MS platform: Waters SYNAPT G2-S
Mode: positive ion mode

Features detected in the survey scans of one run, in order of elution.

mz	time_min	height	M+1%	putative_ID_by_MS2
107.086	2.61	4.7e3	-
249.111	2.61	4.4e3	-
146.061	2.61	4.3e3	-
167.107	2.61	3.4e3	-
323.108	2.61	3.3e3	-
201.055	2.61	3.0e3	-
427.159	2.61	3.0e3	-
493.132	2.61	2.6e3	-
211.145	2.67	5.2e4	-
374.085	2.67	2.9e4	18
288.085	2.67	1.5e4	-
130.066	2.67	9.1e3	-
241.105	2.67	7.3e3	-
303.087	2.67	6.7e3	-
387.126	2.67	5.5e3	-
334.092	2.67	5.3e3	-
451.193	2.75	2.4e4	-
237.074	2.75	1.1e4	-
177.128	2.75	6.9e3	-
429.211	2.75	4.5e3	-
411.201	2.75	4.3e3	-
453.209	2.75	3.7e3	-
206.080	2.81	5.8e4	-
519.219	2.81	2.8e4	-
290.101	2.81	1.1e4	-
109.066	2.81	9.3e3	-
285.185	2.81	6.9e3	-
193.087	2.81	5.9e3	-
151.076	2.81	5.7e3	-
395.133	2.81	4.6e3	-
344.207	2.89	2.7e4	-
397.111	2.89	2.6e4	-
221.079	2.89	1.2e4	-
137.060	2.89	1.1e4	-
191.071	2.89	1.1e4	-
265.105	2.89	7.6e3	17
194.080	2.89	5.2e3	-
163.076	2.89	5.1e3	-
309.132	2.89	2.7e3	-
295.152	2.89	2.2e3	-
279.132	2.95	1.7e5	-
407.095	2.95	1.3e4	-
130.051	2.95	1.1e4	-
399.126	2.95	7.9e3	25
147.078	2.95	5.1e3	-
129.067	2.95	4.7e3	-
301.114	2.95	4.5e3	-
427.193	2.95	4.3e3	-
307.116	2.95	2.7e3	-
227.126	2.95	2.5e3	-
149.060	3.01	5.9e3	-
193.121	3.01	4.8e3	-
330.227	3.01	4.1e3	22
521.235	3.09	4.1e4	-
327.104	3.09	8.7e3	-
323.158	3.09	6.2e3	-
209.080	3.09	4.0e3	-
395.133	3.09	3.4e3	-
461.106	3.09	2.7e3	-
123.081	3.09	2.6e3	-
229.120	3.09	2.6e3	-
191.071	3.15	1.4e4	17	C11H11O3+
365.121	3.15	6.4e3	-
387.162	3.23	9.6e4	-
311.148	3.23	1.9e4	-
293.138	3.23	1.2e4	-
463.158	3.23	8.9e3	-
409.145	3.23	6.7e3	22
247.133	3.23	4.9e3	-
291.131	3.23	4.4e3	-
119.050	3.23	3.8e3	-
107.050	3.23	3.6e3	-
429.172	3.23	2.5e3	-
449.179	3.23	2.3e3	-
206.082	3.29	7.2e3	-
130.066	3.29	5.6e3	-
188.071	3.29	4.5e3	-
160.076	3.29	2.9e3	-
309.130	3.29	2.5e3	-
346.222	3.37	3.0e4	-
345.152	3.37	1.4e4	-
473.198	3.37	5.1e3	-
135.045	3.42	1.5e4	-
232.058	3.42	6.5e3	-
371.167	3.42	5.1e3	-
381.117	3.42	2.2e3	-
221.079	3.48	1.8e4	-
181.086	3.48	1.3e4	-
407.094	3.48	8.6e3	-
135.081	3.48	7.1e3	-
337.089	3.48	6.4e3	-
209.080	3.48	3.6e3	-
163.076	3.48	2.7e3	-
385.146	3.56	1.6e4	17
391.099	3.56	1.2e4	-
225.110	3.56	7.7e3	-
209.116	3.56	3.8e3	-
130.050	3.56	3.8e3	-
199.022	3.56	3.6e3	-
151.076	3.56	3.1e3	-
304.158	3.56	2.1e3	-
267.121	3.62	8.8e3	14
115.055	3.62	6.0e3	-
359.132	3.62	3.1e3	-
358.223	3.62	2.3e3	-
130.066	3.70	5.0e3	-
477.136	3.70	2.1e3	-
383.131	3.76	1.8e4	18
473.199	3.76	2.9e3	-
131.050	3.84	1.0e5	-
483.147	3.84	1.5e4	-
118.066	3.84	8.4e3	-
369.152	3.84	7.5e3	-
449.142	3.84	6.9e3	-
425.144	3.84	5.5e3	-
481.131	3.84	3.1e3	-
443.154	3.84	2.2e3	-
273.076	3.90	1.7e4	-	C15H13O5+
425.178	3.90	2.9e3	-
397.146	3.90	2.7e3	-
407.132	3.90	2.4e3	-
185.115	3.95	4.0e3	-
265.105	4.09	2.9e3	16
227.059	4.17	1.4e4	-
328.212	4.17	8.7e3	-
239.139	4.17	7.4e3	-
473.199	4.17	2.3e3	-
431.131	4.17	2.2e3	-
519.219	4.23	5.5e3	-
369.152	4.31	1.6e6	14
293.147	4.31	2.1e5	-
311.149	4.31	1.1e5	-	C16H23O6+
135.118	4.31	3.1e4	-
391.134	4.31	2.2e4	-
193.121	4.31	2.2e4	-
107.086	4.31	1.9e4	-
247.133	4.31	1.5e4	-
275.128	4.31	1.2e4	-
130.051	4.31	1.1e4	-
329.160	4.31	8.1e3	-
129.067	4.31	6.3e3	-
231.138	4.31	5.8e3	-
172.977	4.31	5.4e3	-
202.068	4.31	5.0e3	-
118.066	4.31	4.8e3	-
229.123	4.31	4.8e3	-
105.071	4.31	3.9e3	-
295.152	4.31	3.8e3	-
203.108	4.31	3.5e3	-
263.068	4.31	3.5e3	-
141.019	4.31	3.2e3	-
199.022	4.31	3.2e3	-
123.081	4.31	3.2e3	-
171.081	4.31	2.8e3	-
145.102	4.31	2.7e3	-
505.240	4.31	2.6e3	-
201.128	4.31	2.3e3	-
205.124	4.31	2.2e3	-
128.063	4.31	2.2e3	-
429.173	4.37	7.3e4	-	C18H30NaO10+
271.166	4.37	6.0e4	-
130.066	4.37	5.5e4	-
254.139	4.37	8.9e3	-
351.105	4.37	6.6e3	-
125.097	4.37	5.6e3	-
149.133	4.37	3.8e3	-
267.120	4.37	3.6e3	-
195.138	4.37	3.0e3	-
223.073	4.42	6.7e3	-
286.201	4.42	3.5e3	-
409.183	4.42	3.1e3	-
369.152	4.56	5.5e5	15
193.063	4.56	3.5e4	-
311.149	4.56	2.8e4	-
391.134	4.56	2.0e4	17
385.120	4.56	1.6e4	-
184.057	4.56	1.5e4	-
400.081	4.56	1.2e4	41
135.118	4.56	1.0e4	-
193.121	4.56	9.3e3	-
265.144	4.56	9.1e3	-
107.086	4.56	8.2e3	-
247.133	4.56	6.0e3	-
310.086	4.56	5.3e3	-
403.089	4.56	4.5e3	-
231.138	4.56	2.5e3	-
479.116	4.64	3.7e3	-
330.227	4.70	2.5e4	-
285.185	4.70	2.3e4	-	C19H25O2+
113.964	4.70	5.8e3	-
303.196	4.70	3.7e3	-
369.152	4.84	3.9e4	17
391.134	4.84	3.9e3	-
501.100	4.89	1.0e4	-
137.988	4.89	7.0e3	-
371.167	4.89	3.5e3	-
303.086	4.97	2.4e4	-
286.202	5.03	2.7e5	15
267.120	5.03	3.1e4	12
190.934	5.11	5.1e3	-
268.911	5.17	4.5e3	-
208.944	5.17	2.3e3	-
363.105	5.24	1.6e4	-
195.913	5.24	6.1e3	12
245.895	5.24	2.2e3	-
463.157	5.36	1.0e5	-
151.076	5.36	2.9e4	-
247.133	5.36	9.2e3	-
328.212	5.36	5.2e3	-
497.142	5.44	2.8e3	-
177.055	5.44	2.7e3	-
217.084	5.50	2.5e3	-
286.201	5.58	9.4e3	27
371.167	5.63	1.6e4	-
589.310	5.71	3.6e3	-
130.051	5.71	2.5e3	-
369.152	5.83	6.9e3	-
611.324	5.83	6.5e3	-
207.102	5.83	3.7e3	-
330.228	5.91	3.3e4	-
565.262	5.91	2.6e4	-
331.228	5.91	2.2e4	18
285.185	5.91	1.9e4	-
463.157	5.91	8.2e3	-
469.204	5.91	6.3e3	-
298.202	5.91	3.6e3	-
349.237	5.91	3.2e3	-
431.186	5.91	3.2e3	-
289.220	5.91	3.1e3	-
489.249	5.91	3.0e3	-
159.118	5.91	3.0e3	-
596.190	5.91	2.8e3	-
151.076	5.91	2.5e3	-
247.133	5.91	2.3e3	-
655.350	5.97	7.8e3	-
372.238	5.97	3.8e3	-
313.220	6.05	1.0e5	11
308.186	6.05	3.4e4	-
253.144	6.05	1.3e4	-
455.226	6.05	4.2e3	-
249.112	6.05	3.2e3	-
275.126	6.05	3.2e3	-
411.200	6.05	2.9e3	-
499.216	6.05	2.2e3	-
310.202	6.11	4.3e5	16
455.189	6.11	1.3e4	24
251.128	6.11	1.3e4	15
121.102	6.11	2.1e3	-
288.159	6.19	7.5e3	-
464.191	6.19	6.3e3	-
449.179	6.19	5.7e3	-
285.184	6.19	4.0e3	-
457.204	6.25	2.4e4	-
301.216	6.25	9.0e3	-
365.121	6.25	8.3e3	-
507.257	6.25	7.3e3	-
255.211	6.25	4.1e3	-
149.097	6.25	3.6e3	-
351.142	6.25	3.5e3	-
133.102	6.25	2.5e3	-
409.147	6.25	2.3e3	-
411.162	6.30	1.3e4	-
287.201	6.30	5.5e3	-
358.258	6.30	5.2e3	20
317.212	6.30	5.1e3	-
299.201	6.30	5.0e3	-
271.206	6.30	4.9e3	24
269.190	6.30	4.9e3	-
533.234	6.30	4.3e3	-
490.264	6.30	4.3e3	-
235.131	6.30	3.7e3	-
237.110	6.30	3.4e3	-
253.195	6.30	2.9e3	-
297.167	6.30	2.7e3	-
251.179	6.30	2.3e3	-
477.173	6.30	2.1e3	-
300.217	6.39	5.2e4	17
412.284	6.39	1.8e4	-
217.032	6.39	5.6e3	-
505.240	6.39	3.5e3	33
493.167	6.39	3.3e3	-
337.252	6.39	3.0e3	-
233.117	6.39	2.7e3	-
367.136	6.45	2.1e4	20
353.157	6.45	1.3e4	-
199.022	6.45	4.9e3	-
389.119	6.45	3.6e3	-
349.126	6.45	3.4e3	-
327.144	6.45	2.5e3	-
356.243	6.53	2.1e4	-
413.178	6.53	1.3e4	22
331.227	6.53	9.3e3	-
435.198	6.53	8.0e3	-
453.209	6.53	7.4e3	-
529.261	6.53	6.0e3	-
549.265	6.53	5.9e3	-
503.224	6.53	5.5e3	-
265.142	6.53	4.2e3	-
437.178	6.53	3.8e3	-
201.164	6.53	3.3e3	-
535.250	6.59	7.7e3	29
439.193	6.59	7.4e3	-
177.091	6.59	5.2e3	-
273.110	6.59	3.9e3	-
427.194	6.59	2.1e3	-
314.233	6.67	1.4e5	17
451.194	6.67	9.1e3	-
391.136	6.67	3.6e3	-
295.152	6.73	2.0e4	-
433.183	6.73	4.6e3	-
191.106	6.73	3.7e3	-
138.055	6.73	3.4e3	-
277.142	6.73	2.4e3	-
358.259	6.79	2.5e4	-
533.272	6.79	1.9e4	-
355.263	6.79	1.0e4	-
281.227	6.79	4.0e3	-
213.147	6.79	3.5e3	-
235.169	6.79	2.2e3	-
591.313	6.87	1.1e4	-
237.149	6.87	4.9e3	-
413.266	6.87	3.4e3	26
165.091	6.87	2.1e3	-
257.227	6.93	8.0e3	-
467.152	7.01	4.8e4	-
441.209	7.01	2.2e4	-
328.248	7.01	2.1e4	-
489.245	7.01	1.7e4	-
261.110	7.01	5.2e3	-
369.152	7.01	3.7e3	-
265.178	7.01	3.1e3	-
511.251	7.01	3.1e3	-
393.151	7.01	3.0e3	-
485.235	7.01	2.7e3	-
189.164	7.01	2.7e3	-
340.248	7.01	2.5e3	-
255.211	7.06	2.7e4	20	C19H27+
414.300	7.06	1.4e4	27
273.222	7.06	8.2e3	-
251.128	7.06	7.2e3	-
437.214	7.06	5.8e3	-
145.102	7.06	2.7e3	-
432.310	7.15	2.7e3	-
250.178	7.20	2.7e3	-
342.264	7.26	1.3e4	-
513.266	7.34	1.2e4	-
279.232	7.34	3.2e3	-
288.290	7.40	4.5e4	17
240.232	7.40	1.2e4	-
355.263	7.40	1.1e4	-
230.248	7.54	2.7e3	-
237.149	7.54	2.5e3	-
317.175	7.61	2.3e3	-
350.254	7.73	3.2e3	-
316.321	7.87	2.1e4	22
268.264	7.94	1.5e4	-
337.236	8.00	3.8e3	-
285.203	8.00	3.2e3	-
115.965	8.00	2.8e3	-
337.105	8.08	3.5e4	-
307.188	8.08	5.6e3	15
359.241	8.20	3.2e4	17
332.332	8.27	1.7e4	22
680.394	8.41	5.4e3	66
746.432	8.41	5.3e3	-
768.445	8.41	5.2e3	55
724.922	8.41	4.5e3	-
790.457	8.41	3.8e3	-
702.407	8.47	5.7e3	-
658.380	8.47	4.4e3	58
636.368	8.47	3.5e3	70
100.958	8.61	3.4e3	12
360.362	8.61	2.6e3	-
365.136	8.66	5.1e4	19
139.988	8.66	6.1e3	8
335.219	8.66	5.7e3	-
395.240	8.66	3.4e3	-
335.125	8.74	4.9e4	-
317.209	8.74	3.2e3	-
421.233	8.74	3.0e3	-
301.141	8.80	3.7e4	-
227.201	8.88	3.0e3	-
228.233	9.02	4.0e3	-
313.213	9.08	6.5e3	-
419.277	9.08	5.7e3	-
375.250	9.08	5.5e3	-
331.225	9.08	5.5e3	-
550.431	9.08	2.1e3	39
350.266	9.14	8.5e3	-
282.279	9.14	3.2e3	-
309.203	9.22	2.5e3	-
228.233	9.27	4.3e3	-
313.215	9.27	2.2e3	-
429.318	9.35	4.9e4	-
473.345	9.35	3.6e4	-
297.240	9.35	3.6e4	19
385.292	9.35	3.1e4	-
341.266	9.35	2.9e4	18
373.233	9.49	3.3e3	-
311.256	9.55	5.1e4	17
